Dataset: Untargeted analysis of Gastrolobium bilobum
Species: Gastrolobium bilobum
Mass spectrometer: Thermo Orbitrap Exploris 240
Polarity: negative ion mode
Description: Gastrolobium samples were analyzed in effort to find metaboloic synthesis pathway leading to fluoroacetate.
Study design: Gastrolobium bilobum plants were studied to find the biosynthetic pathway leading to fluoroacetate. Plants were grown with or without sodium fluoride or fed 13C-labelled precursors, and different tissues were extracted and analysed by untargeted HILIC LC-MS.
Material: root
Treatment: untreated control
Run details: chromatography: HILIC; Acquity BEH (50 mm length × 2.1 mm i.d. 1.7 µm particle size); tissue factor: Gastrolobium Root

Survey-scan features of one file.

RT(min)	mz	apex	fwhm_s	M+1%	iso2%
1.55	219.015	4.7e4	1	-	-
1.55	285.909	9.6e4	18	-	-
1.55	330.807	6.9e4	6	-	-
1.55	182.999	6.5e4	1	-	-
1.55	142.897	5.3e4	1	-	-
1.55	121.030	5.0e4	2	-	-
1.55	274.890	4.7e4	6	-	-
1.55	170.871	5.3e5	16	-	-
1.55	245.984	2.2e5	8	-	-
1.55	143.865	1.3e5	7	-	-
1.55	240.855	7.6e4	4	-	-
1.55	236.005	4.9e4	1	-	-
1.55	185.845	4.5e4	3	-	-
1.56	68.996	1.7e5	2	-	-
1.56	186.898	5.0e4	2	-	-
1.56	145.931	4.2e4	1	-	-
1.56	185.866	3.0e5	7	-	-
1.56	237.040	2.9e5	2	-	-
1.56	283.061	7.3e4	1	-	-
1.56	191.932	6.3e4	5	-	-
1.56	196.894	6.1e4	5	-	-
1.56	184.984	4.7e4	2	-	-
1.56	224.803	2.0e5	8	-	-
1.56	157.872	1.6e5	8	-	-
1.56	408.823	1.2e5	7	-	-
1.56	447.151	8.2e4	1	-	-
1.56	187.855	5.7e4	4	-	-
1.56	230.998	5.7e4	1	-	-
1.56	146.035	5.6e4	4	-	-
1.56	258.916	3.0e5	8	-	-
1.56	126.881	1.7e5	8	-	-
1.56	182.897	1.4e5	8	-	-
1.56	191.020	6.7e4	1	-	-
1.56	387.166	6.7e4	1	-	-
1.56	229.874	5.8e4	7	-	-
1.56	199.850	4.8e4	5	-	-
1.57	180.973	6.5e4	6	-	-
1.57	342.836	5.9e4	6	-	-
1.57	141.868	2.1e5	7	-	-
1.57	267.074	8.2e4	1	-	-
1.57	162.830	6.1e4	4	-	-
1.57	236.759	5.3e4	5	-	-
1.57	228.799	4.8e4	3	-	-
1.57	159.879	7.6e4	6	-	-
1.57	161.876	5.0e4	5	-	-
1.57	191.932	4.4e4	2	-	-
1.57	335.891	2.0e5	8	-	-
1.57	195.855	8.1e4	4	-	-
1.57	197.963	7.9e4	4	-	-
1.57	316.874	5.6e4	5	-	-
1.58	155.874	2.7e5	8	-	-
1.58	321.904	7.1e4	5	-	-
1.58	210.983	7.1e4	8	-	-
1.58	183.848	5.6e4	19	-	-
1.58	176.826	4.8e4	3	-	-
1.58	128.878	1.0e5	7	-	-
1.58	188.861	1.3e5	7	-	-
1.58	326.830	9.2e4	2	-	-
1.58	346.978	6.1e4	5	-	-
1.58	101.934	5.5e4	1	-	-
1.58	398.794	5.0e4	6	-	-
1.58	158.847	4.2e5	7	-	-
1.58	180.900	3.8e5	16	-	-
1.58	174.865	7.8e4	12	-	-
1.58	129.976	6.4e4	7	-	-
1.58	378.810	5.9e4	3	-	-
1.58	187.857	5.9e4	1	-	-
1.58	192.841	5.4e4	7	-	-
1.58	187.936	5.3e4	2	-	-
1.58	482.789	5.2e4	1	-	-
1.58	225.796	5.0e4	3	-	-
1.58	190.888	4.6e4	1	-	-
1.58	173.046	4.5e4	3	-	-
1.58	184.984	4.5e4	2	-	-
1.58	277.877	4.2e4	1	-	-
1.59	240.871	8.4e4	4	-	-
1.59	472.834	6.5e4	4	-	-
1.59	394.891	6.0e4	6	-	-
1.59	327.859	4.4e4	1	-	-
1.59	347.832	4.7e4	2	-	-
1.59	325.862	1.1e5	5	-	-
1.59	165.837	8.0e4	7	-	-
1.59	182.978	7.8e4	3	-	-
1.59	212.885	5.7e4	2	-	-
1.59	68.996	1.9e5	3	-	-
1.59	232.764	1.4e5	4	-	-
1.59	227.061	7.1e4	1	-	-
1.59	125.900	6.3e4	5	-	-
1.59	230.998	5.1e4	1	-	-
1.60	215.033	2.0e5	4	-	-
1.60	226.801	1.6e5	9	-	-
1.60	123.902	9.7e4	4	-	-
1.60	297.869	9.1e4	4	-	-
1.60	357.880	7.1e4	5	-	-
1.60	159.869	6.0e4	2	-	-
1.60	168.876	4.6e4	3	-	-
1.60	138.860	2.1e5	7	-	-
1.60	373.187	1.7e5	1	-	-
1.60	331.067	1.5e5	1	-	-
1.60	326.903	1.4e5	7	-	-
1.60	242.052	9.2e4	4	-	-
1.60	230.766	8.4e4	5	-	-
1.60	293.049	4.8e4	2	-	-
1.60	170.833	4.9e5	6	-	-
1.60	172.830	2.8e5	5	-	-
1.60	256.822	7.9e4	3	-	-
1.60	223.798	5.7e4	7	-	-
1.60	419.193	5.1e4	1	-	-
1.60	259.816	2.6e5	3	-	-
1.60	219.845	1.3e5	4	-	-
1.60	234.761	1.3e5	4	-	-
1.60	260.916	5.6e4	2	-	-
1.60	272.883	5.4e4	1	-	-
1.60	239.903	5.3e4	2	-	-
1.60	349.829	4.6e4	1	-	-
1.61	169.834	3.0e5	3	-	-
1.61	496.131	2.1e5	1	-	-
1.61	171.831	1.6e5	3	-	-
1.61	261.892	1.3e5	5	-	-
1.61	299.866	9.6e4	3	-	-
1.61	274.890	6.2e4	2	-	-
1.61	258.819	6.0e4	2	-	-
1.61	188.041	5.0e4	1	-	-
1.61	469.112	3.2e5	1	21	30
1.61	479.141	3.1e5	1	23	-
1.61	167.837	2.8e5	2	-	-
1.61	315.833	1.9e5	5	-	-
1.61	174.829	1.5e5	6	-	-
1.61	253.827	8.6e4	1	-	-
1.61	221.842	8.2e4	3	-	-
1.61	172.958	5.9e4	8	-	-
1.61	101.934	5.5e4	3	-	-
1.61	168.836	3.4e5	5	-	-
1.61	487.125	2.0e5	1	-	-
1.61	296.981	1.8e5	8	-	-
1.61	163.840	1.7e5	7	-	-
1.61	227.055	1.2e5	2	-	-
1.61	214.057	1.1e5	1	-	-
1.61	238.858	9.1e4	5	-	-
1.61	217.030	6.4e4	4	-	-
1.61	238.870	6.4e4	2	-	-
1.61	207.837	4.7e4	1	-	-
1.61	273.891	1.4e5	5	-	-
1.61	177.903	1.2e5	4	-	-
1.61	102.957	8.2e4	5	-	-
1.61	166.994	7.2e4	8	-	-
1.61	271.921	6.0e4	3	-	-
1.61	359.877	5.7e4	4	-	-
1.61	174.956	5.0e4	4	-	-
1.61	348.859	4.6e4	1	-	-
1.61	261.813	4.5e4	2	-	-
1.62	197.067	1.9e5	2	-	-
1.62	144.977	1.2e5	3	-	-
1.62	223.909	9.0e4	5	-	-
1.62	210.931	8.5e4	2	-	-
1.62	194.989	7.3e4	3	-	-
1.62	137.987	6.2e4	10	-	-
1.62	146.035	6.1e4	2	-	-
1.62	237.871	5.0e4	3	-	-
1.62	207.051	4.4e4	8	-	-
1.62	189.035	1.9e5	2	-	-
1.62	151.061	1.6e5	2	-	-
1.62	265.054	1.1e5	2	-	-
1.62	144.923	3.2e5	5	-	-
1.62	194.906	3.1e5	4	-	-
1.62	68.996	2.0e5	1	-	-
1.62	182.978	8.8e4	2	-	-
1.62	195.906	6.7e4	3	-	-
1.62	57.983	5.1e4	2	-	-
1.63	208.935	1.5e5	1	-	-
1.63	163.986	8.6e4	2	-	-
1.63	356.123	7.9e4	1	-	-
1.63	144.992	6.5e4	2	-	-
1.63	388.060	5.4e4	1	-	-
1.63	250.072	4.1e5	1	21	-
1.63	212.979	2.5e5	19	-	-
1.63	317.112	2.1e5	1	-	-
1.63	312.120	1.8e5	1	-	-
1.63	395.055	1.6e5	1	-	-
1.63	143.952	1.5e5	1	-	-
1.63	344.979	1.2e5	16	-	-
1.63	230.941	1.2e5	1	-	-
1.63	269.055	9.6e4	1	-	-
1.63	210.969	8.7e4	3	-	-
1.63	374.997	8.6e4	1	-	-
1.63	161.046	5.3e4	6	-	-
1.63	444.973	5.1e4	1	-	-
1.63	188.941	4.5e5	1	-	-
1.63	248.922	2.4e5	2	-	-
1.63	285.101	2.3e5	1	-	-
1.63	299.919	2.3e5	3	-	-
1.63	249.942	2.2e5	2	-	-
1.63	465.272	1.7e5	1	-	-
1.63	189.940	1.7e5	1	-	-
1.63	168.989	1.3e5	5	-	-
1.63	142.982	1.2e5	6	-	-
1.63	141.936	1.1e5	2	-	-
1.63	142.945	1.1e5	1	-	-
1.63	351.115	9.4e4	1	-	-
1.63	98.972	8.4e4	4	-	-
1.63	171.947	6.5e4	2	-	-
1.63	217.072	6.2e4	1	-	-
1.63	88.004	6.0e4	2	-	-
1.63	118.993	4.2e5	18	-	-
1.63	100.934	3.4e5	4	-	-
1.63	186.934	2.3e5	1	-	-
1.63	318.980	1.9e5	17	-	-
1.63	157.931	1.7e5	1	-	-
1.63	203.937	1.7e5	1	-	-
1.63	175.942	1.5e5	2	-	-
1.63	190.022	1.2e5	1	-	-
1.63	189.946	1.2e5	1	-	-
1.63	505.136	1.0e5	1	-	-
1.63	329.133	9.4e4	1	-	-
1.63	57.983	8.0e4	1	-	-
1.63	287.098	7.8e4	1	-	-
1.63	307.083	7.4e4	1	-	-
1.63	129.019	7.3e4	1	-	-
1.63	241.019	6.7e4	1	-	-
1.63	406.068	6.5e4	1	-	-
1.64	278.136	4.7e5	1	-	-
1.64	361.070	3.5e5	1	-	-
1.64	402.074	3.2e5	1	-	-
1.64	173.926	3.0e5	4	-	-
1.64	185.947	2.3e5	1	-	-
1.64	127.026	2.2e5	1	-	-
1.64	129.936	2.1e5	1	-	-
1.64	549.125	2.0e5	1	-	-
1.64	75.009	1.9e5	6	-	-
1.64	175.061	1.5e5	1	-	-
1.64	531.212	1.4e5	1	-	-
1.64	244.985	1.2e5	13	-	-
1.64	267.953	1.1e5	2	-	-
1.64	429.058	1.1e5	1	-	-
1.64	197.130	1.0e5	1	-	-
1.64	190.888	9.6e4	2	-	-
1.64	299.102	9.1e4	1	-	-
1.64	213.880	4.8e5	1	-	-
1.64	521.184	2.2e5	1	-	-
1.64	453.270	1.5e5	1	-	-
1.64	334.040	8.1e4	1	-	-
1.64	191.020	6.7e4	2	-	-
1.64	343.010	3.5e5	1	-	-
1.64	216.137	2.5e5	1	-	-
1.64	215.877	1.8e5	1	-	-
1.64	315.065	1.6e5	1	-	-
1.64	523.182	7.9e4	1	-	-
1.64	188.888	6.5e4	1	-	-
1.64	315.834	3.6e5	1	-	-
1.64	53.785	5.5e4	1	-	-
1.65	267.848	4.9e5	1	-	-
1.65	275.096	2.3e5	1	-	-
1.65	331.058	3.3e5	1	-	-
1.65	127.870	2.2e5	1	-	-
1.65	177.845	1.9e5	1	-	-
1.65	125.873	4.7e5	1	-	-
1.65	211.831	4.0e5	1	-	-
1.65	199.795	5.2e5	1	-	-
1.66	94.925	4.2e5	1	-	-
1.66	298.869	1.6e5	1	-	-
1.66	154.869	3.1e5	1	-	-
1.66	223.840	2.7e5	1	-	-
1.66	175.840	5.6e5	1	-	-
1.66	283.817	5.4e5	1	-	-
1.66	199.821	4.7e5	1	-	-
1.66	134.895	4.4e5	2	-	-
1.66	234.851	4.1e5	1	-	-
1.66	157.863	3.7e5	1	-	-
1.66	182.871	3.2e5	1	-	-
1.66	116.929	3.1e5	7	-	-
1.67	227.053	3.3e5	2	-	-
1.67	317.830	2.5e5	2	-	-
1.67	239.056	4.5e5	2	-	-
1.67	136.892	3.3e5	1	-	-
1.67	110.899	4.2e5	1	-	-
1.67	184.868	2.8e5	1	-	-
1.68	136.863	3.6e5	1	-	-
1.68	118.931	2.7e5	1	-	-
1.69	632.728	1.4e5	2	-	-
1.69	759.669	6.4e4	1	-	-
1.69	467.167	5.7e4	1	-	-
1.69	802.650	5.2e4	1	-	-
1.69	716.689	7.2e4	2	-	-
1.69	885.611	5.7e4	1	74	-
1.69	758.669	4.8e4	1	-	-
1.70	126.905	1.5e5	2	-	-
1.70	843.630	5.1e4	1	-	-
1.70	548.767	3.2e5	2	11	43
1.70	466.803	2.3e5	2	-	-
1.70	190.842	1.3e5	4	-	-
1.70	634.726	8.6e4	2	-	-
1.70	266.950	6.8e4	2	-	-
1.70	717.689	5.5e4	1	-	-
1.70	800.650	5.1e4	1	-	-
1.70	760.669	4.9e4	1	-	-
1.70	464.805	5.4e5	2	-	-
1.70	316.739	2.0e5	1	-	-
1.70	801.650	6.2e4	1	-	-
1.70	192.841	6.0e4	6	-	-
1.70	468.802	4.4e4	2	-	-
1.70	318.738	8.4e4	1	-	-
1.70	182.978	5.6e4	2	-	-
1.70	384.840	4.2e4	1	-	-
1.71	479.141	4.3e5	1	19	-
1.71	224.803	3.5e5	1	-	-
1.71	226.801	2.5e5	2	-	-
1.71	142.897	9.0e4	1	-	-
1.71	139.897	5.2e4	1	-	-
1.71	221.801	4.5e4	1	-	-
1.71	98.907	2.4e5	1	-	-
1.71	532.792	7.8e4	1	-	-
1.71	223.798	6.4e4	1	-	-
1.71	144.894	5.5e4	1	-	-
1.71	225.796	5.5e4	1	-	-
1.71	228.799	5.4e4	4	-	-
1.71	456.774	4.7e4	1	-	-
1.71	240.963	4.7e4	1	-	-
1.72	364.870	1.8e5	1	-	-
1.72	157.872	1.6e5	12	-	-
1.72	448.831	1.3e5	1	-	-
1.72	238.965	8.9e4	1	-	-
1.72	370.815	8.0e4	1	-	-
1.72	286.854	6.9e4	2	-	-
1.72	383.098	5.5e4	1	-	-
1.72	100.905	5.3e4	1	-	-
1.72	366.868	5.2e4	1	-	-
1.72	450.829	5.1e4	1	-	-
1.72	534.791	4.7e4	1	-	-
1.72	454.776	4.5e4	1	-	-
1.72	91.007	3.2e5	2	-	-
1.72	280.908	2.6e5	2	-	-
1.72	68.996	1.4e5	1	-	-
1.72	358.851	1.2e5	2	-	-
1.72	196.947	1.2e5	3	-	-
1.72	442.813	9.4e4	1	-	-
1.72	288.851	5.2e4	1	-	-
1.72	242.104	5.2e4	1	-	-
1.72	242.078	4.3e4	1	-	-
1.72	462.165	1.7e5	1	-	-
1.72	282.906	5.2e4	1	-	-
1.72	354.841	4.7e4	1	-	-
1.72	446.191	7.4e4	1	-	-
1.72	369.047	5.9e4	1	-	-
1.73	285.086	2.2e5	1	-	-
1.73	165.023	9.8e4	1	-	-
1.73	360.850	4.3e4	2	-	-
1.73	269.112	1.9e5	1	-	-
1.73	347.056	4.8e4	1	-	-
1.73	100.934	2.8e5	5	-	-
1.73	274.890	8.6e4	5	-	-
1.73	353.073	6.6e4	1	-	-
1.73	437.035	4.6e4	1	-	-
1.73	251.020	4.3e4	2	-	-
1.73	239.067	2.0e5	1	-	-
1.73	338.867	4.5e4	1	-	-
1.73	204.030	4.4e4	1	-	-
1.74	91.000	3.8e5	3	-	-
1.74	249.095	2.0e5	1	-	-
1.74	143.046	1.1e5	1	-	-
1.74	133.051	7.1e4	3	-	-
1.74	91.011	6.2e4	1	-	-
1.74	270.880	5.7e4	2	-	-
1.74	266.086	4.4e4	1	-	-
1.74	279.083	2.0e5	2	-	-
1.74	172.868	1.2e5	4	-	-
1.74	91.024	5.5e4	2	-	-
1.74	296.074	3.6e5	1	-	-
1.74	243.062	2.6e5	1	-	-
1.74	194.906	2.3e5	7	-	-
1.74	347.071	1.9e5	2	-	-
1.74	162.839	1.7e5	2	-	-
1.74	189.035	1.6e5	1	-	-
1.74	170.871	1.5e5	3	-	-
1.74	227.055	6.2e4	1	-	-
1.74	187.038	3.3e5	1	-	-
1.74	144.923	2.7e5	5	-	-
1.74	187.942	2.6e5	2	-	-
1.74	239.056	8.1e4	2	-	-
1.74	164.836	6.8e4	2	-	-
1.75	120.032	1.7e5	4	-	-
1.75	160.842	1.6e5	2	-	-
1.75	151.061	1.5e5	1	-	-
1.75	229.937	1.5e5	2	-	-
1.75	80.002	4.9e4	6	-	-
1.75	116.929	2.3e5	11	-	-
1.75	197.067	2.2e5	2	-	-
1.75	250.982	7.3e4	5	-	-
1.75	227.059	7.1e4	3	-	-
1.75	234.081	6.8e4	1	-	-
1.75	126.881	5.1e4	2	-	-
1.75	332.849	4.8e4	4	-	-
1.75	145.924	4.6e4	4	-	-
1.75	180.900	2.0e5	8	-	-
1.75	182.978	8.5e4	5	-	-
1.75	317.058	8.5e4	1	-	-
1.75	254.906	6.1e4	6	-	-
1.75	432.857	5.3e4	4	-	-
1.75	369.072	4.4e4	1	-	-
1.75	301.084	1.5e5	1	-	-
1.75	104.954	7.2e4	10	-	-
